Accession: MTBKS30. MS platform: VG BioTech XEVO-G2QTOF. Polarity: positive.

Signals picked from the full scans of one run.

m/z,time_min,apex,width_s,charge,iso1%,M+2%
187.128,12.06,1.4e2,5,-,-,-
837.594,12.07,2.2e2,5,-,-,-
618.438,12.07,1.9e2,8,1,38,-
707.508,12.07,1.5e2,5,-,-,-
508.450,12.07,1.5e2,7,-,-,-
492.463,12.08,1.7e2,5,-,-,-
817.658,12.08,1.3e2,5,-,-,-
925.616,12.09,3.8e2,5,-,-,-
573.405,12.09,3.5e2,5,-,-,-
529.390,12.09,3.3e2,8,-,-,-
367.180,12.09,2.9e2,5,-,-,-
242.283,12.09,2.8e2,10,-,-,-
596.503,12.09,2.7e2,5,-,-,-
552.487,12.09,2.7e2,8,-,-,-
231.098,12.09,2.6e2,3,-,-,-
429.238,12.09,1.6e2,6,-,-,-
773.617,12.09,1.4e2,5,-,-,-
343.228,12.09,1.3e2,4,-,-,-
116.106,12.10,1.8e2,6,-,-,-
102.075,12.10,1.8e2,3,-,-,-
485.365,12.10,1.8e2,5,-,-,-
335.203,12.10,1.8e2,5,-,-,-
277.990,12.10,1.3e2,5,-,-,-
149.026,12.13,1.2e2,5,-,-,-
428.374,12.13,1.7e2,6,-,-,-
273.169,12.13,1.7e2,5,-,-,-
596.509,12.14,2.2e2,2,-,-,-
349.187,12.14,1.9e2,3,-,-,-
170.096,12.15,2.8e2,3,-,-,-
293.209,12.15,1.2e2,6,-,-,-
251.181,12.16,2.5e2,6,-,-,-
347.177,12.16,2.1e2,5,-,-,-
88.077,12.16,1.9e2,2,-,-,-
129.063,12.16,1.7e2,6,-,-,-
447.350,12.16,1.5e2,4,-,-,-
413.163,12.16,1.3e2,7,-,-,-
189.958,12.17,2.6e2,3,-,-,-
466.336,12.17,2.2e2,3,-,-,-
236.970,12.17,1.9e2,6,-,-,-
150.933,12.17,1.8e2,4,-,-,-
237.165,12.17,1.3e2,5,-,-,-
182.986,12.17,1.3e2,3,-,-,-
391.284,12.17,3.3e2,12,-,-,-
187.127,12.17,2.6e2,8,-,-,-
149.021,12.17,2.1e2,10,-,-,-
145.986,12.17,1.5e2,4,-,-,-
326.372,12.17,1.4e2,3,-,-,-
182.191,12.18,3.4e2,14,-,-,-
235.133,12.18,1.4e2,4,-,-,-
275.990,12.18,1.2e2,3,-,-,-
142.096,12.19,2.1e2,17,-,-,-
415.189,12.19,1.5e2,10,-,-,-
189.962,12.19,1.5e2,4,-,-,-
111.020,12.20,2.3e2,5,-,-,-
413.171,12.20,1.6e2,3,-,-,-
207.158,12.20,3.7e2,12,-,-,-
279.097,12.20,2.6e2,6,-,-,-
112.086,12.20,2.1e2,12,-,-,-
163.041,12.21,1.4e2,4,-,-,-
351.192,12.22,2.0e2,11,-,-,-
102.091,12.22,1.5e2,11,-,-,-
251.186,12.23,3.0e2,4,-,-,-
381.164,12.23,1.8e2,4,-,-,-
326.385,12.23,1.4e2,7,-,-,-
195.125,12.23,1.3e2,5,-,-,-
347.185,12.23,1.6e2,7,-,-,-
275.991,12.23,1.2e2,4,-,-,-
182.187,12.26,2.7e2,12,-,-,-
129.065,12.26,2.0e2,9,-,-,-
116.106,12.26,1.8e2,4,-,-,-
525.227,12.26,1.6e2,5,-,-,-
155.154,12.26,1.2e2,5,-,-,-
338.341,12.27,2.6e2,12,-,-,-
189.958,12.27,1.6e2,5,-,-,-
79.021,12.28,3.1e2,9,-,-,-
235.183,12.28,2.4e2,6,-,-,-
381.173,12.28,2.0e2,5,-,-,-
927.234,12.28,1.4e2,4,-,-,-
765.518,12.28,1.2e2,6,-,-,-
279.093,12.29,2.4e2,3,-,-,-
251.190,12.29,2.1e2,7,-,-,-
103.956,12.29,2.0e2,4,-,-,-
365.174,12.29,2.0e2,6,-,-,-
102.073,12.29,1.8e2,2,-,-,-
184.987,12.29,1.7e2,4,-,-,-
309.224,12.29,1.4e2,6,-,-,-
179.060,12.29,1.3e2,3,-,-,-
111.091,12.30,2.1e2,6,-,-,-
349.174,12.31,2.1e2,7,-,-,-
233.080,12.32,1.4e2,3,-,-,-
229.144,12.32,1.2e2,12,-,-,-
275.127,12.32,1.2e2,13,-,-,-
367.181,12.33,2.2e2,4,-,-,-
295.213,12.33,1.5e2,3,-,-,-
141.138,12.33,1.4e2,15,-,-,-
231.103,12.33,1.4e2,3,-,-,-
251.180,12.33,1.6e2,3,-,-,-
236.954,12.34,1.9e2,3,-,-,-
242.287,12.35,2.6e2,5,-,-,-
295.230,12.35,1.9e2,3,-,-,-
